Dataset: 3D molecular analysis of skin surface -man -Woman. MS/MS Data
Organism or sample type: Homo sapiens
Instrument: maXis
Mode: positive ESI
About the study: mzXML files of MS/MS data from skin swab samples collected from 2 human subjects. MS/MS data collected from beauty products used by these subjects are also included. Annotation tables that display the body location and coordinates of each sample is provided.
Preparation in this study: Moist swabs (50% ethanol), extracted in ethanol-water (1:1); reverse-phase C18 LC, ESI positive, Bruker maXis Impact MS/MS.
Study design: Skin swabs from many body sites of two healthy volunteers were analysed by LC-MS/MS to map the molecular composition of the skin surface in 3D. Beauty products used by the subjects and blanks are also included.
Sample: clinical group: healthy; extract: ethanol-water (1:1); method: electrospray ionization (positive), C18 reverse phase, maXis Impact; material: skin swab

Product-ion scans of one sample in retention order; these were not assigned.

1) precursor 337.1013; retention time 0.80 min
strong (>30%): 228.973 241.083 255.050 315.120 331.219 335.190 335.292
medium (5-30%): 212.125

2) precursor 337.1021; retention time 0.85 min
strong (>30%): 337.106
medium (5-30%): 185.085 199.852 223.132 242.017 277.815 294.196 303.256 305.110 313.035 321.315

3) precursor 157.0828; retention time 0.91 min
strong (>30%): 87.060 106.993 136.026 141.091 157.083
medium (5-30%): 97.967

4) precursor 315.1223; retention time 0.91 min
strong (>30%): 106.034 115.053 118.064 149.059 227.056 243.167 270.273 279.061 282.824
medium (5-30%): 142.939

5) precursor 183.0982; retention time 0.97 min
strong (>30%): 84.888 85.027 97.972 101.062 113.963 134.129 141.961 142.963 143.993 155.109 157.975 159.962 163.028 163.937 178.920 179.954 180.018 181.083 183.100
medium (5-30%): 160.194 165.057

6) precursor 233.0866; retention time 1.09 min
strong (>30%): 144.091 158.963 168.918 193.970 203.067 211.060 212.990 216.054 231.172

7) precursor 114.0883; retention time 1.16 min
strong (>30%): 110.980 112.362

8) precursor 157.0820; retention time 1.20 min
strong (>30%): 97.969 106.995 109.104 113.971 116.979 124.110 131.004 140.969 141.087 155.077 155.094 157.083
medium (5-30%): 110.939 143.914

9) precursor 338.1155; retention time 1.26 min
strong (>30%): 181.054 233.243 253.112 279.124 300.952 303.184 336.226
medium (5-30%): 286.844

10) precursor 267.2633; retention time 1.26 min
strong (>30%): 157.086 164.902 193.093 220.042 231.041 248.086
medium (5-30%): 130.997 265.116

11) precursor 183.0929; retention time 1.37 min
strong (>30%): 97.065 97.971 98.970 106.040 116.974 141.959 155.030 159.969 181.077
medium (5-30%): 126.962 159.860

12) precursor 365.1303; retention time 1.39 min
strong (>30%): 365.135
medium (5-30%): 125.097 197.073 202.084 232.092 285.272 301.142 305.005 319.231 320.384 323.234
weak (<5%): 146.887 243.106 293.840 293.997 302.041 321.886

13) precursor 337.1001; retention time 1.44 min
strong (>30%): 137.057 235.247 238.156 253.045 267.060
medium (5-30%): 81.995

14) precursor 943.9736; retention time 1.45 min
strong (>30%): 396.044 502.839 515.761 570.939 725.056 732.859 765.566 781.147 812.410 830.091 836.520 843.905 844.877 845.988 849.685 851.247 885.041 897.573 912.247
medium (5-30%): 827.038 850.881

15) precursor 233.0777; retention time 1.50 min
strong (>30%): 118.939 133.101 233.077
medium (5-30%): 88.034 130.947 146.047 163.972 164.991 173.795 183.102 183.140 185.979 186.949 187.047 202.053 216.923 229.947

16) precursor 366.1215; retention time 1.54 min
strong (>30%): 112.960 230.926 251.951 284.144 294.073 303.056 307.255 313.327 322.890 327.045 329.331 341.255 343.130 343.236 347.182 347.698 355.145
medium (5-30%): 328.209 346.389

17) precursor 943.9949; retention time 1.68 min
strong (>30%): 621.882 880.513 944.001
medium (5-30%): 161.907 424.346 530.580 580.903 657.173 702.850 709.138 736.010 761.064 807.336 808.162 808.417 835.492 839.126 840.781 840.914 841.399 841.636 844.063 844.427 855.161 877.574 885.102 890.303
weak (<5%): 171.137 842.756

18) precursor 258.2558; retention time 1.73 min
strong (>30%): 123.110 149.127 164.991 197.076 215.040 233.212 239.202 239.251 241.086 244.130 251.023 256.259

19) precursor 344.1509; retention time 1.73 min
strong (>30%): 105.036 163.078 164.215 183.097
medium (5-30%): 137.134 164.973 261.116 305.030 323.220 324.083

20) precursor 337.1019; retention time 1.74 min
strong (>30%): 337.104
medium (5-30%): 194.956 199.065 223.094 244.987 251.190 261.007 277.232 288.783 295.204 297.033 298.833 311.928 318.010 319.072 319.175 324.922 329.083
weak (<5%): 144.060 303.250 332.834

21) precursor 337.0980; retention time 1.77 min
strong (>30%): 163.011 197.040 219.107 226.118 244.974 249.204 262.881 278.210 279.200
medium (5-30%): 208.230 334.186

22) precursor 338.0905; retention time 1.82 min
strong (>30%): 165.078 181.152 225.143 246.090 258.072 277.821 295.121 303.010 311.185 332.350 335.150 336.050
medium (5-30%): 272.138 297.945

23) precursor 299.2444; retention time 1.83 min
strong (>30%): 172.993 220.973 239.235 240.159 240.233 251.240 257.245 264.934 277.128 283.161 284.170
medium (5-30%): 228.922

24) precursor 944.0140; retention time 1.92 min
strong (>30%): 183.103 543.865 651.952 657.089 710.080 823.224 879.023 906.443 944.028
medium (5-30%): 421.946 922.797

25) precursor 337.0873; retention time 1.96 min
strong (>30%): 78.911 79.093 111.022 135.058 191.189 193.048 201.083 208.762 221.968 226.157 241.754 269.959 291.046 292.900 293.169 299.039 311.193 333.404 335.107
medium (5-30%): 90.945 303.256

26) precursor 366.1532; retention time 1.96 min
strong (>30%): 130.106 148.152 245.098 252.969 279.832 281.176 281.737 363.236
medium (5-30%): 150.939

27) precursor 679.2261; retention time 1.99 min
strong (>30%): 334.990 337.088 365.132 468.768 475.975 491.029 518.886 528.107 613.468
medium (5-30%): 301.073 338.116 519.108 559.959 611.010 611.842

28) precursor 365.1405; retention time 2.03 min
strong (>30%): 365.136
medium (5-30%): 132.109 148.991 171.103 218.871 273.045 278.858 310.887 363.289
weak (<5%): 241.256

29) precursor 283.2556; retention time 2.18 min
strong (>30%): 98.988 108.145 109.101 123.117 170.011 171.828 221.076 252.191
medium (5-30%): 225.113

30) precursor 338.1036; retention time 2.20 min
strong (>30%): 116.996 206.084 279.114 280.969 285.222 293.118 316.843 322.304
medium (5-30%): 202.772
